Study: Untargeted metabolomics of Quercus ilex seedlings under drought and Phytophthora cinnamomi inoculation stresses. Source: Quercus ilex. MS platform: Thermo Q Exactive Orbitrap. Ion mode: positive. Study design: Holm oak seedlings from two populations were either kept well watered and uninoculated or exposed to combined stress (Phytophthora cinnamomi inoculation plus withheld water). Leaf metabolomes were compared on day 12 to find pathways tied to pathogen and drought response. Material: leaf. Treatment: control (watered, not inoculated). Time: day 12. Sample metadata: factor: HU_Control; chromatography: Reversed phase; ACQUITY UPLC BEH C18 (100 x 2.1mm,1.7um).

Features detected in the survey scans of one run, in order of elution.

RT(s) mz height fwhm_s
518 221.117 3.1e6 3
518 309.205 1.3e6 3
519 199.169 2.4e6 3
519 111.117 1.8e6 3
519 425.250 2.4e6 3
519 437.192 1.9e6 3
520 221.190 3.2e6 3
521 173.984 2.8e6 54
521 172.169 2.9e6 3
521 194.151 1.7e6 3
521 271.169 1.6e6 2
522 263.198 2.4e6 3
522 367.281 8.6e6 4
523 141.958 1.7e6 68
523 369.297 3.7e6 2
524 454.170 4.1e6 5
524 135.080 3.6e6 1
524 483.248 8.6e6 4
524 867.370 4.0e6 3
525 846.441 8.7e6 3
525 135.080 7.5e6 3
525 499.163 7.1e6 3
525 460.268 5.9e6 4
525 434.184 3.3e6 2
525 299.148 2.2e6 3
525 165.075 1.5e6 4
525 259.109 1.4e6 2
525 243.096 1.2e7 3
525 474.284 1.1e7 3
525 119.085 8.2e6 3
525 281.138 4.6e6 3
525 247.596 3.0e6 3
525 227.082 2.9e6 3
525 488.300 2.2e6 3
525 252.101 2.1e6 2
525 483.186 1.8e6 3
525 531.273 1.6e6 2
525 107.085 1.5e6 3
525 505.180 1.5e6 3
525 476.263 2.8e6 4
525 236.088 2.2e6 3
525 458.253 1.6e6 3
525 444.237 1.3e6 4
526 446.253 4.4e6 4
526 462.248 1.3e6 4
527 423.235 1.8e6 4
528 200.237 8.3e6 3
528 173.984 2.6e6 55
529 249.146 3.8e6 2
529 227.164 2.3e6 3
529 419.239 1.9e6 3
529 207.135 1.5e6 2
529 293.151 2.2e6 2
529 271.169 1.6e6 3
529 421.219 1.4e6 3
530 521.271 8.8e6 3
530 359.218 1.4e6 3
531 471.346 4.9e6 3
531 489.356 8.9e6 3
531 296.219 5.6e6 3
531 635.414 3.4e6 3
531 261.182 2.9e6 4
531 881.419 2.8e6 3
531 814.493 2.3e6 3
531 228.195 2.1e6 3
531 797.467 1.9e6 3
531 205.158 1.3e6 3
533 297.182 1.8e6 3
533 263.198 1.8e6 7
535 249.182 3.6e6 3
536 489.356 9.4e6 3
536 539.282 5.7e6 3
536 471.346 5.1e6 3
536 635.414 3.6e6 3
536 325.271 2.3e6 4
536 797.467 1.8e6 3
536 277.179 5.1e6 3
536 203.106 3.1e6 3
536 161.096 2.9e6 3
536 814.493 2.7e6 3
536 315.135 1.4e6 3
536 881.419 3.0e6 3
536 336.252 2.7e6 3
536 322.237 1.3e6 3
536 331.187 1.3e6 3
537 367.281 3.5e6 4
537 209.153 1.3e6 4
537 521.271 1.7e6 3
537 279.156 1.6e6 3
538 415.211 8.2e6 3
538 359.240 7.9e6 3
538 149.096 7.1e6 3
538 354.284 4.6e6 3
538 453.166 3.4e6 3
538 851.396 2.7e6 2
540 657.396 2.3e6 3
540 203.179 5.2e6 12
540 532.311 2.1e6 4
541 553.297 2.2e6 3
541 303.195 1.7e6 3
